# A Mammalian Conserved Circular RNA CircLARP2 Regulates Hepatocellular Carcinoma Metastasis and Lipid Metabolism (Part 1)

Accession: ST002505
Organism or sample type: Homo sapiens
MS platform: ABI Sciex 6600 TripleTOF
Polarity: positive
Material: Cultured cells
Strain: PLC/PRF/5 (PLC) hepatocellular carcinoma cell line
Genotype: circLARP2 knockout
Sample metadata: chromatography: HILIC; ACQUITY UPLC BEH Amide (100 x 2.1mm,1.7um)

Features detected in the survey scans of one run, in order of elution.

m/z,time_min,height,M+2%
482.3236,1.62,2.3e6,-
424.3412,1.62,2.0e6,-
528.3079,1.62,1.8e6,-
263.2364,1.62,1.5e6,-
546.3990,1.64,2.8e6,-
412.3411,1.64,2.0e6,-
502.3730,1.64,1.7e6,-
732.5456,1.67,2.2e6,-
508.3390,1.70,5.3e6,6
300.2890,1.72,1.7e7,-
466.3286,1.72,7.5e6,-
462.4145,1.72,4.3e6,-
688.5192,1.72,3.5e6,10
624.3862,1.72,2.2e6,35
668.4123,1.72,1.7e6,35
322.2711,1.72,1.7e6,-
396.3440,1.76,1.9e7,-
281.2945,1.76,9.5e6,-
440.3701,1.76,9.1e6,-
546.3546,1.76,6.0e6,-
600.4666,1.76,5.9e6,-
644.4929,1.76,5.0e6,-
252.2681,1.76,3.1e6,-
580.3598,1.76,2.5e6,33
352.3180,1.76,2.3e6,-
264.2680,1.76,2.1e6,-
536.3337,1.76,2.0e6,-
318.3150,1.76,1.6e6,-
312.3252,1.77,8.8e6,-
557.4443,1.77,1.6e6,-
427.2445,1.80,7.0e6,-
446.2376,1.80,4.7e6,-
835.5308,1.80,3.8e6,-
425.3077,1.80,2.0e6,-
488.4300,1.80,1.7e6,-
209.0803,1.83,2.5e6,-
389.2675,1.83,2.4e6,-
422.2890,1.83,2.4e6,-
384.3940,1.83,2.3e6,-
284.3303,1.83,1.5e6,-
407.2782,1.84,2.5e7,4
445.2341,1.84,1.9e7,-
450.3205,1.84,1.6e7,-
444.4037,1.84,1.3e7,-
529.3263,1.84,7.4e6,-
398.2615,1.84,7.3e6,-
337.2001,1.84,6.9e6,-
424.3045,1.84,5.9e6,-
342.3723,1.84,4.4e6,-
495.2569,1.84,3.6e6,-
913.5414,1.84,3.3e6,-
480.3672,1.84,3.2e6,-
300.3254,1.84,2.1e6,-
544.3610,1.84,1.8e6,-
508.3987,1.84,1.7e6,-
466.3858,1.84,1.7e6,-
351.1795,1.84,1.5e6,-
524.3338,1.86,5.8e6,-
580.2908,1.86,2.0e6,-
547.3578,1.86,1.8e6,-
341.2680,1.86,1.8e6,-
319.1897,1.86,1.6e6,-
518.3206,1.88,1.6e7,-
302.3046,1.88,9.2e6,-
558.3777,1.88,7.7e6,-
746.5607,1.88,5.0e6,-
512.4148,1.88,4.9e6,-
556.4408,1.88,4.9e6,-
284.2941,1.88,3.3e6,-
790.5867,1.88,2.8e6,-
572.3935,1.88,1.9e6,-
459.2476,1.88,1.9e6,-
586.4088,1.88,1.8e6,-
834.6128,1.88,1.7e6,-
478.3283,1.88,1.7e6,-
422.3593,1.89,3.6e6,-
286.3097,1.92,1.5e7,-
408.3227,1.92,4.2e6,-
338.3411,1.92,3.0e6,-
385.3416,1.92,1.8e6,-
228.2316,1.92,1.6e6,-
372.2888,1.92,1.5e6,-
550.3492,1.93,1.1e7,-
279.1584,1.93,3.4e6,-
339.2886,1.93,2.8e6,-
606.3069,1.93,2.2e6,-
544.3363,1.95,2.4e7,-
702.5346,1.95,8.0e6,-
658.5084,1.95,7.9e6,-
454.2921,1.95,4.4e6,-
468.3886,1.95,3.6e6,-
270.3148,1.95,3.3e6,-
550.4455,1.95,3.3e6,-
835.5306,1.95,3.2e6,-
914.5451,1.95,2.5e6,-
747.5642,1.95,2.3e6,-
560.3104,1.95,2.2e6,-
529.5293,1.95,2.0e6,-
485.2640,1.95,2.0e6,-
612.3240,1.95,1.8e6,-
410.4093,1.95,1.8e6,-
628.2885,1.95,1.6e6,-
482.4042,1.95,1.5e6,-
504.3437,1.96,2.1e6,-
422.2889,2.04,2.0e6,-
450.3205,2.06,1.7e7,-
480.3080,2.06,1.4e7,5
434.3384,2.06,9.4e6,4
614.4825,2.06,8.6e6,8
336.3254,2.06,7.9e6,-
376.3178,2.06,6.5e6,-
427.2445,2.06,4.9e6,-
312.3253,2.06,4.7e6,-
352.3202,2.06,4.6e6,-
414.3568,2.06,4.6e6,-
354.1992,2.06,3.1e6,-
411.3574,2.06,2.8e6,-
346.3309,2.06,2.6e6,-
399.3937,2.06,2.5e6,-
524.2714,2.06,2.3e6,-
374.3022,2.06,2.3e6,-
319.2988,2.06,2.2e6,-
363.0976,2.06,2.1e6,-
503.3413,2.06,2.1e6,-
508.3024,2.06,1.9e6,-
367.2836,2.06,1.8e6,-
256.2993,2.06,1.7e6,-
335.2938,2.06,1.6e6,-
424.3623,2.06,1.6e6,-
242.2836,2.06,1.6e6,-
360.3617,2.07,1.8e7,-
570.4565,2.07,8.3e6,7
510.3546,2.07,3.7e6,-
502.2898,2.07,2.9e6,-
342.3725,2.07,1.8e6,-
478.3518,2.07,1.7e6,-
409.2705,2.07,1.6e6,-
502.3269,2.10,1.8e6,-
529.3561,2.15,1.8e7,-
497.1934,2.15,1.6e6,-
526.4304,2.17,6.5e6,6
408.2928,2.17,2.3e6,-
666.4326,2.17,2.1e6,-
548.3702,2.17,1.9e6,8
506.3597,2.19,1.0e7,-
482.3602,2.19,7.9e6,6
389.2677,2.19,7.6e6,4
398.2616,2.19,3.1e6,-
328.3204,2.19,2.9e6,-
431.2666,2.19,2.0e6,-
310.3097,2.19,1.7e6,-
302.2448,2.21,8.3e6,2
482.4041,2.21,4.2e6,5
263.2364,2.22,7.5e6,-
559.5187,2.22,2.4e6,-
364.2151,2.24,5.8e6,-
245.2259,2.24,2.3e6,-
438.2970,2.25,2.3e7,4
460.2792,2.25,3.7e6,-
482.2612,2.25,2.7e6,-
508.3758,2.31,4.8e6,5
716.5506,2.31,2.4e6,8
760.5772,2.31,1.7e6,10
464.3131,2.36,6.4e6,4
672.5245,2.37,2.5e6,8
428.2182,2.43,3.3e6,-
446.4198,2.45,6.1e6,5
534.4509,2.45,4.6e6,7
430.2338,2.45,4.6e6,8
309.3257,2.45,4.4e6,-
226.1460,2.45,4.2e6,-
628.4983,2.45,3.4e6,7
429.2256,2.45,3.2e6,-
338.3411,2.45,2.9e6,-
650.4379,2.45,2.3e6,-
355.2814,2.45,1.9e6,-
211.1226,2.45,1.8e6,-
402.3933,2.50,2.3e7,4
354.3360,2.50,3.2e6,-
424.3752,2.51,3.5e6,-
584.4722,2.51,3.1e6,10
540.4462,2.55,2.4e6,5
288.9213,2.57,2.1e6,-
512.3365,2.57,1.8e6,-
319.1899,2.57,1.6e6,-
370.4036,2.57,1.5e6,-
387.2668,2.60,1.2e7,2
737.4544,2.60,3.0e6,17
308.0429,2.60,1.5e6,-
415.0417,2.62,1.2e7,59
428.3726,2.62,6.2e6,4
330.2455,2.62,2.6e6,5
524.3702,2.67,2.2e7,5
427.3023,2.69,3.1e6,-
546.3522,2.69,2.7e6,4
376.3179,2.74,1.0e7,3
413.2823,2.74,3.8e6,3
314.3411,2.74,3.0e6,-
354.3360,2.74,2.4e6,-
454.3883,2.74,1.9e6,-
